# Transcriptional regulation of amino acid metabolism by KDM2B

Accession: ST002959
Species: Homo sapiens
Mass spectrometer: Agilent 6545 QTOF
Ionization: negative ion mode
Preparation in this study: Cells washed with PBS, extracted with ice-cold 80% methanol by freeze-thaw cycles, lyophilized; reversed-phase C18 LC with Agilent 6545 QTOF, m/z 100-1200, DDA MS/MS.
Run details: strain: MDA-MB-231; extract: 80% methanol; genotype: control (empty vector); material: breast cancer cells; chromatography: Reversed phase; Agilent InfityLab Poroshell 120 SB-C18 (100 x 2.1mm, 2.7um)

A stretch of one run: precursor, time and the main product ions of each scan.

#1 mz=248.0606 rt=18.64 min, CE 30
{202.0195, 999} {174.0241, 850} {203.0143, 701} {175.0191, 562} {220.0292, 156} {201.0212, 144} {173.0268, 138} {218.0307, 138} {219.0261, 121} {221.0260, 108}

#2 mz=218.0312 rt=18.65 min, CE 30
{218.0311, 999} {173.0226, 368} {172.0275, 364} {144.0314, 121} {145.0286, 113} {87.0051, 68} {86.0084, 31} {171.0306, 29} {200.0194, 21} {143.0348, 15}

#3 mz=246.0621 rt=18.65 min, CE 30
{246.0631, 999} {201.0216, 310} {173.0271, 247} {218.0308, 140} {200.0253, 92} {219.0297, 86} {101.0209, 78} {180.9875, 65} {217.0336, 64} {204.9881, 50}

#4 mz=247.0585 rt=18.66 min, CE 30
{202.0175, 999} {247.0583, 997} {174.0224, 823} {201.0217, 533} {173.0272, 496} {218.0313, 190} {219.0266, 180} {220.0297, 154} {217.0328, 91} {101.0212, 76}

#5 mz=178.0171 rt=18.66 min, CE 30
{132.0121, 999} {133.0074, 745} {92.9948, 328} {113.0009, 187} {131.0135, 158} {150.9526, 147} {178.0178, 79} {102.0036, 78} {102.9998, 73} {134.8734, 57}

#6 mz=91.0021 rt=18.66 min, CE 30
{71.4943, 999} {72.8611, 356} {52.3768, 336} {56.2205, 328}

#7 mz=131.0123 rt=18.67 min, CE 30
{71.5133, 999} {131.0123, 906} {87.0437, 602} {79.3053, 489} {94.4264, 451} {59.6527, 423}

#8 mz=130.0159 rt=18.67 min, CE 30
{130.0167, 999} {71.4594, 845} {72.9036, 415} {90.5639, 401}

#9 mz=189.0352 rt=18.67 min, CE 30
{100.9518, 999} {58.9932, 832} {101.9508, 559} {57.9968, 404} {145.9406, 335} {144.9424, 227} {104.0196, 184} {143.8643, 143} {169.0075, 141} {159.0065, 115}

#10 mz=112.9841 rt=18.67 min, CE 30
{68.9943, 999} {112.9837, 65} {70.9782, 47}

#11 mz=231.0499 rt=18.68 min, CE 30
{231.0515, 999} {86.0085, 59} {87.0053, 55} {100.0247, 31} {101.0209, 27} {115.9194, 19} {213.0402, 17} {210.9993, 15} {199.0224, 15} {214.0347, 14}

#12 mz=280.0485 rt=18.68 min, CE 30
{131.0125, 999} {218.0309, 737} {149.0236, 591} {130.0166, 515} {219.0269, 474} {148.0267, 471} {233.0432, 370} {217.0329, 148} {133.0164, 130} {262.0387, 122}

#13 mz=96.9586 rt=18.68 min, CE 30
{96.9584, 999} {78.9574, 986} {79.9557, 60} {71.2650, 37}

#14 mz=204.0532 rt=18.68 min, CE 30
{159.0083, 999} {158.0108, 938} {131.0123, 218} {130.0153, 198} {157.0152, 83}

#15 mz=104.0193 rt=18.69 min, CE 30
{72.1304, 999} {68.5722, 804} {66.1796, 762} {97.0671, 722} {93.0849, 678} {90.4275, 673}

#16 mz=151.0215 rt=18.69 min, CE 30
{105.0158, 999} {131.0122, 447} {104.0195, 134} {130.0169, 128} {106.9888, 50} {151.0175, 43}

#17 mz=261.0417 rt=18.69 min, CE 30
{130.0153, 999} {131.0123, 642} {218.0308, 281} {129.0198, 265} {217.0328, 170} {261.0435, 105} {243.0307, 96} {244.0289, 92} {216.0354, 42} {219.0270, 36}

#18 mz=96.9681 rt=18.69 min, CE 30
{78.9574, 999} {79.9557, 45} {70.9896, 31}

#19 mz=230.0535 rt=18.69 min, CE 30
{230.0522, 999} {185.8743, 107} {86.0089, 81} {100.0239, 67} {190.9915, 45} {87.0052, 45} {211.8712, 42} {210.9818, 38} {92.9947, 32} {199.0224, 32}

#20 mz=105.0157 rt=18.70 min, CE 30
{71.2787, 999} {58.5202, 398} {84.3870, 392}

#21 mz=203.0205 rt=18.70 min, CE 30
{158.0108, 999} {157.0152, 342} {130.0166, 183} {129.0198, 69}

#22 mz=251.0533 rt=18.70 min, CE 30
{233.0431, 999} {219.0271, 667} {232.0477, 630} {218.0311, 314} {105.0159, 258} {238.9223, 254} {175.0193, 231} {147.0049, 153} {205.0188, 146} {87.0052, 130}

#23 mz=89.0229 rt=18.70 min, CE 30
{89.0233, 999} {70.2874, 290} {51.2095, 95} {63.3675, 87}

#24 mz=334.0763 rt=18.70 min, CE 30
{189.0362, 999} {289.0334, 802} {315.0266, 772} {188.0395, 718} {302.0505, 603} {303.0488, 489} {186.9970, 472} {316.0631, 467} {131.0123, 456} {130.0153, 444}

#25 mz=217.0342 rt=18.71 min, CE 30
{217.0329, 999} {172.0275, 525} {171.0304, 184} {144.0315, 154} {86.0085, 69} {87.0051, 62} {143.0346, 54} {200.0199, 44} {199.0224, 17}

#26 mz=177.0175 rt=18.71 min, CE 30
{132.0120, 999} {113.0007, 808} {92.9946, 641} {131.0140, 490} {177.0173, 342} {75.0241, 185} {145.0285, 164} {146.9593, 121} {133.0294, 120} {147.9631, 116}

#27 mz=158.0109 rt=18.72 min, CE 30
{130.0153, 999} {131.0123, 995} {158.0109, 267} {129.0200, 95} {114.9875, 46} {102.9875, 33}

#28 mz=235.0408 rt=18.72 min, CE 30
{189.0361, 999} {218.0311, 791} {102.9998, 741} {217.0329, 573} {188.0394, 558} {159.0063, 421} {235.0444, 285} {174.0222, 234} {89.0034, 184} {158.0108, 153}

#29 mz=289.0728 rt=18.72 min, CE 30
{144.0314, 999} {130.0153, 602} {145.0285, 506} {131.0125, 353} {246.0630, 223} {143.0349, 214} {129.0199, 162} {245.0663, 161} {158.0466, 97} {244.0282, 91}

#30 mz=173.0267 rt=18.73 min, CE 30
{145.0283, 999} {128.8767, 420} {144.0314, 417} {173.0243, 299} {152.9959, 125} {129.0546, 84} {87.0067, 78} {155.0336, 77} {111.0796, 57} {132.9902, 54}

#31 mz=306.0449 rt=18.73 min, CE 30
{175.0194, 999} {174.0223, 828} {288.0341, 683} {289.0327, 231} {287.0395, 212} {131.0125, 206} {262.0388, 169} {130.0154, 148} {173.0268, 125} {244.0261, 122}

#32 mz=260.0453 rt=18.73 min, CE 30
{130.0153, 999} {129.0199, 597} {217.0329, 288} {131.0123, 281} {243.0308, 133} {218.0309, 105} {216.0383, 97} {260.0464, 83} {242.0347, 74} {128.0235, 48}

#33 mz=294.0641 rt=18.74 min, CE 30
{131.0123, 999} {130.0159, 483} {219.0264, 395} {232.0475, 285} {149.0237, 248} {233.0431, 203} {145.0285, 197} {247.0252, 184} {163.0392, 164} {148.0262, 147}

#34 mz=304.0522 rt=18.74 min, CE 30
{174.0223, 999} {173.0270, 876} {287.0397, 665} {286.0412, 393} {145.0284, 320} {175.0193, 251} {144.0311, 247} {130.0153, 209} {261.0405, 175} {172.0299, 167}

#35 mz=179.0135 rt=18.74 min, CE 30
{133.0075, 999} {132.0121, 476} {150.9527, 135} {179.0132, 122} {102.9998, 105} {134.8749, 74} {135.0236, 51}

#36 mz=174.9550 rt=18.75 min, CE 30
{146.9610, 999} {174.9556, 119} {160.9759, 105} {118.9648, 92}

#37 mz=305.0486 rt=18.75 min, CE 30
{174.0241, 999} {287.0390, 495} {175.0192, 440} {288.0334, 429} {173.0270, 365} {145.0284, 181} {130.0165, 180} {262.0383, 163} {131.0122, 150} {261.0436, 138}

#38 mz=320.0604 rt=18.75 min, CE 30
{175.0193, 999} {174.0244, 911} {302.0499, 762} {188.0394, 566} {189.0362, 553} {131.0122, 417} {288.0334, 403} {301.0525, 342} {130.0168, 282} {276.0551, 256}

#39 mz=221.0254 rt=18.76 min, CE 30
{175.0188, 999} {174.0237, 383} {89.0037, 165} {145.0284, 143} {131.0122, 126} {176.0177, 122} {185.8746, 118} {191.0149, 53} {119.0313, 53} {144.0314, 47}

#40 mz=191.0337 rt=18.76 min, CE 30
{102.9472, 999} {146.9372, 332} {58.9932, 71} {130.0153, 63} {105.0157, 62} {103.9190, 51} {87.9239, 47}

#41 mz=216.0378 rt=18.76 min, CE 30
{216.0385, 999} {171.0305, 398} {86.0085, 123} {143.0350, 117} {199.0219, 67} {87.0050, 53} {170.0333, 34} {85.0125, 32} {198.0274, 16} {171.9548, 14}

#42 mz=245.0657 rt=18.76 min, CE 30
{245.0666, 999} {217.0325, 277} {218.0310, 276} {180.9879, 247} {200.0258, 200} {204.9889, 196} {224.9972, 118} {172.0296, 104} {100.0249, 84} {199.0250, 79}

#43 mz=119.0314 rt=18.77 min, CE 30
{71.4468, 999} {80.4735, 470} {51.5469, 456}

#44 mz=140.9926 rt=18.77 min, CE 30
{69.6755, 999} {56.6848, 990} {111.3934, 953} {72.9402, 853} {53.3232, 830}

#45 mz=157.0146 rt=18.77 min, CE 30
{130.0153, 999} {129.0199, 363} {157.0150, 66}

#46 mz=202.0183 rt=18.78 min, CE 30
{157.0152, 999} {129.0197, 197} {156.0184, 120}

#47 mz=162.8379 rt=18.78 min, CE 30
{162.8380, 999} {118.9917, 167} {89.0034, 138} {131.0121, 64} {144.0314, 56} {116.9982, 46} {130.0167, 41} {142.9927, 34} {88.0075, 27} {71.9246, 26}

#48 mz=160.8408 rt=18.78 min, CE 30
{160.8403, 999} {132.9800, 202} {105.0159, 166} {116.9274, 64} {104.0196, 58} {146.9593, 53} {131.9835, 51} {158.9362, 45} {87.0052, 43} {131.0123, 42}

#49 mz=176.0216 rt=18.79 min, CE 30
{146.9593, 999} {118.9647, 169} {160.9756, 109} {113.0007, 97} {92.9938, 84} {147.9631, 74} {131.0137, 70} {130.0167, 42} {176.0229, 31}

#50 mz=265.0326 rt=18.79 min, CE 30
{219.0264, 999} {218.0312, 641} {131.0122, 579} {133.0164, 508} {221.0312, 184} {103.0004, 172} {130.0165, 154} {220.0327, 136} {233.0431, 118} {247.0252, 115}

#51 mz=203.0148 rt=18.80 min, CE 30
{158.0108, 999} {157.0152, 329} {130.0153, 180} {129.0199, 68}

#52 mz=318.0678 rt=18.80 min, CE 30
{174.0224, 999} {301.0522, 967} {173.0272, 721} {300.0584, 573} {187.0431, 510} {188.0395, 478} {287.0396, 450} {244.0257, 443} {272.0576, 367} {286.0413, 330}

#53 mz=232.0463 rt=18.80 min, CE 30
{232.0474, 999} {87.0052, 67} {101.0210, 35} {86.0084, 31} {187.0431, 20} {115.9194, 16} {102.0036, 16} {100.0248, 12} {214.0376, 12} {200.0194, 11}

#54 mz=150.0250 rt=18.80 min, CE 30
{105.0157, 999} {131.0121, 616} {104.0195, 563} {130.0165, 392} {150.0226, 46}

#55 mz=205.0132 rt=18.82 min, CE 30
{159.0084, 999} {158.0109, 393} {131.0124, 224} {130.0154, 109}

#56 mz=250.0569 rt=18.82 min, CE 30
{203.0151, 999} {175.0194, 976} {219.0265, 515} {232.0476, 416} {218.0316, 273} {233.0427, 242} {221.0263, 196} {231.0516, 121} {204.9408, 118} {204.0201, 109}

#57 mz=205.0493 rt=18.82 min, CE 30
{159.0083, 999} {158.0108, 286} {131.0123, 217} {130.0166, 85}

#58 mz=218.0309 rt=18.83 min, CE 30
{218.0311, 999} {173.0225, 209} {172.0274, 177} {87.0051, 65} {144.0314, 64} {145.0284, 60} {86.0087, 23} {200.0194, 17} {171.0303, 16} {201.0159, 15}

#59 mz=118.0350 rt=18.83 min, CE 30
{70.8287, 999} {76.7540, 417} {94.0559, 402} {56.3495, 384} {111.5285, 369} {73.0283, 355} {56.1498, 353}

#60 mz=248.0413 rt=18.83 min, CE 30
{202.0172, 999} {174.0222, 822} {203.0148, 718} {175.0193, 585} {218.0312, 410} {219.0265, 234} {220.0297, 149} {201.0214, 141} {217.0334, 125} {173.0273, 122}

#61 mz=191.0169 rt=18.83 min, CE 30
{102.9472, 999} {146.9373, 334} {130.0166, 64} {58.9932, 63} {105.0159, 56} {87.9238, 53} {103.9189, 49} {191.0137, 35} {111.0074, 33} {145.0103, 31}

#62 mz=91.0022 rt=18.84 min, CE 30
{70.8451, 999} {69.6959, 312} {76.1725, 273} {59.8898, 272}

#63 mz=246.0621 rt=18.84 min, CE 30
{246.0632, 999} {201.0216, 474} {173.0268, 399} {217.0357, 281} {218.0310, 268} {219.0297, 155} {200.0254, 122} {216.0386, 82} {172.0296, 79} {87.0052, 75}

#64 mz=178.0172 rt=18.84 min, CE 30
{132.0122, 999} {133.0074, 735} {92.9947, 170} {150.9524, 124} {131.0137, 115} {113.0008, 95} {178.0178, 77} {134.9864, 45} {75.0241, 44} {134.0276, 39}

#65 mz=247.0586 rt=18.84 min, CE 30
{202.0173, 999} {174.0223, 767} {247.0583, 658} {201.0217, 574} {218.0311, 500} {173.0271, 496} {217.0329, 304} {219.0294, 194} {220.0294, 172} {130.0153, 125}

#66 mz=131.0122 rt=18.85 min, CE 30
{131.0123, 999} {59.9242, 451} {105.9882, 417} {84.0571, 391}

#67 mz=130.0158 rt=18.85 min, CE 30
{71.4577, 999} {130.0167, 755} {91.9664, 486} {65.3040, 485} {50.8595, 461} {51.5866, 422}

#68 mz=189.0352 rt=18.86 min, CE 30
{100.9519, 999} {58.9932, 468} {101.9508, 365} {104.0193, 300} {144.9423, 276} {57.9968, 250} {145.9406, 227} {143.8643, 162} {132.0151, 135} {144.0150, 101}

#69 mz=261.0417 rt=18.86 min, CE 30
{130.0167, 999} {131.0123, 609} {129.0198, 275} {218.0308, 251} {217.0328, 160} {261.0436, 106} {243.0307, 104} {244.0293, 90} {219.0266, 36} {216.0353, 33}

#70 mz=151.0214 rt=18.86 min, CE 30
{105.0158, 999} {131.0123, 524} {104.0194, 153} {130.0165, 130} {151.0193, 41} {132.0108, 39}

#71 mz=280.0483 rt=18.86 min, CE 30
{131.0121, 999} {218.0308, 705} {130.0167, 474} {149.0236, 427} {219.0266, 420} {148.0259, 365} {217.0329, 175} {233.0431, 143} {262.0387, 122} {147.0320, 99}

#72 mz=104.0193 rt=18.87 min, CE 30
{72.3156, 999} {68.6498, 762} {66.5144, 684} {64.8494, 684} {70.0810, 680} {98.0902, 659} {72.6868, 620}

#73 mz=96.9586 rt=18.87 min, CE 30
{96.9584, 999} {78.9574, 551} {79.9557, 52}

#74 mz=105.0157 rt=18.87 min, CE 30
{71.2787, 999} {62.7415, 565} {52.5300, 559} {95.6506, 550} {50.1808, 535} {94.7510, 532} {50.4339, 491} {92.5599, 487} {51.0773, 476}

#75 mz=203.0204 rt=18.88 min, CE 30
{158.0108, 999} {157.0152, 330} {130.0166, 190} {129.0198, 69}

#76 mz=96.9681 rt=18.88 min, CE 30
{78.9574, 999} {79.9555, 107}

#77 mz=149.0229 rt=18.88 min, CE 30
{71.5477, 999} {130.0167, 444} {98.3478, 434} {90.5860, 422} {72.2468, 419} {114.4247, 419} {98.5795, 399} {102.9561, 396}

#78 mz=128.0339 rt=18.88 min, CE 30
{128.0331, 999} {100.6665, 541} {101.8933, 507} {55.3503, 495} {71.3850, 494} {92.7731, 494} {56.9586, 473}

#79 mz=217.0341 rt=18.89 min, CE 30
{217.0329, 999} {172.0274, 232} {171.0304, 66} {144.0314, 63} {87.0052, 56} {86.0084, 52} {200.0189, 28} {199.0250, 24} {143.0365, 13} {174.0417, 10}

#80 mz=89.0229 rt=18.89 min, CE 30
{89.0225, 999} {71.2541, 191} {60.9915, 105} {63.1337, 73} {58.8092, 71} {70.6673, 68} {76.8223, 67} {61.6139, 66} {61.7347, 65}

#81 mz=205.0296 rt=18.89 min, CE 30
{159.0083, 999} {158.0108, 356} {131.0123, 229} {130.0166, 97}

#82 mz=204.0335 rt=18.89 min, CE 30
{158.0108, 999} {159.0083, 937} {130.0166, 200} {131.0123, 192} {157.0153, 116} {129.0199, 33}

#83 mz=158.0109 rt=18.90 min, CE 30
{131.0123, 999} {130.0166, 965} {158.0106, 224} {129.0199, 85} {114.9874, 65} {116.9382, 38} {102.9879, 31}

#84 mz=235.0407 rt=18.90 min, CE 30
{218.0309, 999} {189.0361, 934} {102.9996, 852} {159.0082, 745} {217.0329, 642} {188.0391, 375} {158.0104, 289} {174.0237, 254} {235.0416, 232} {89.0034, 152}

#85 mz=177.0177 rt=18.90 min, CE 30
{132.0122, 999} {92.9947, 452} {131.0155, 435} {113.0008, 419} {177.0195, 231} {147.9631, 133} {78.9574, 114} {132.9887, 107} {148.9651, 106} {130.0153, 96}

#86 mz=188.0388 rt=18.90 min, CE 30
{100.9526, 999} {144.9424, 312} {141.8673, 237} {99.9244, 168} {57.9968, 151} {115.9194, 122} {87.0075, 101} {58.9931, 99} {158.0109, 90} {125.0017, 89}

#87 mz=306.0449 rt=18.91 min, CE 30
{175.0193, 999} {174.0243, 817} {288.0336, 667} {287.0394, 247} {289.0328, 234} {131.0123, 233} {262.0385, 179} {130.0167, 141} {244.0291, 116} {173.0273, 95}

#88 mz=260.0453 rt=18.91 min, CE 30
{130.0153, 999} {129.0199, 574} {217.0331, 293} {131.0123, 283} {243.0308, 139} {218.0310, 111} {216.0387, 99} {260.0468, 71} {242.0351, 70} {128.0234, 53}

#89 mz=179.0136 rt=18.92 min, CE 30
{133.0076, 999} {132.0122, 410} {134.9865, 177} {150.9522, 142} {179.0132, 108} {90.9963, 57} {102.9998, 48} {159.0445, 42} {134.8734, 41}

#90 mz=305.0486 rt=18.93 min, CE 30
{174.0222, 999} {287.0392, 488} {175.0193, 481} {288.0335, 439} {173.0270, 382} {130.0166, 173} {262.0385, 136} {131.0124, 129} {261.0440, 122} {286.0407, 107}

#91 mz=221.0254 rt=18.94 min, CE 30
{175.0189, 999} {174.0239, 320} {176.0174, 157} {89.0036, 127} {145.0282, 109} {131.0121, 97} {185.8741, 91} {103.9188, 79} {113.0007, 75} {92.9947, 67}

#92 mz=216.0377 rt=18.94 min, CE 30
{216.0386, 999} {171.0303, 189} {86.0084, 116} {199.0247, 59} {87.0050, 53} {143.0350, 49} {85.0125, 45} {198.0274, 24} {130.0167, 22} {170.0333, 17}

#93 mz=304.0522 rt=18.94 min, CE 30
{174.0222, 999} {173.0271, 795} {287.0397, 681} {286.0415, 517} {175.0192, 224} {130.0154, 167} {261.0445, 162} {243.0312, 137} {172.0296, 130} {131.0123, 105}

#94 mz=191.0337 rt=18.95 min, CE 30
{102.9472, 999} {146.9373, 327} {105.0159, 61} {58.9932, 55} {103.9190, 50} {130.0166, 50} {87.9236, 48}

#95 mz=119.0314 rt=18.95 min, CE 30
{70.3635, 999} {97.7144, 288} {83.3742, 235} {51.1165, 228} {72.0277, 192}

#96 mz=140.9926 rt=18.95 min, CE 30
{124.8812, 999} {59.6387, 963} {56.0144, 961} {65.1551, 927} {119.7452, 908}

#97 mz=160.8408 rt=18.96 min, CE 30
{160.8404, 999} {132.9798, 208} {105.0159, 102} {116.9274, 50} {99.0434, 48} {131.0123, 47} {104.0196, 45} {146.9593, 43} {57.0329, 37} {118.9648, 36}

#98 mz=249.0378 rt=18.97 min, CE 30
{203.0147, 999} {175.0193, 824} {219.0267, 734} {218.0311, 441} {202.0171, 342} {174.0222, 324} {131.0125, 208} {221.0264, 166} {232.0475, 91} {130.0153, 76}

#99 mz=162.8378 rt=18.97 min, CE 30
{162.8380, 999} {118.9907, 188} {89.0034, 83} {131.0123, 65} {144.0314, 42} {142.9910, 36} {116.9982, 29} {88.0075, 27} {101.0036, 25} {145.0285, 22}

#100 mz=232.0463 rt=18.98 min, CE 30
{232.0474, 999} {87.0052, 55} {115.9194, 28} {187.0427, 26} {99.9242, 26} {101.0211, 25} {86.0086, 25} {102.0036, 21} {116.9274, 12} {144.9225, 12}
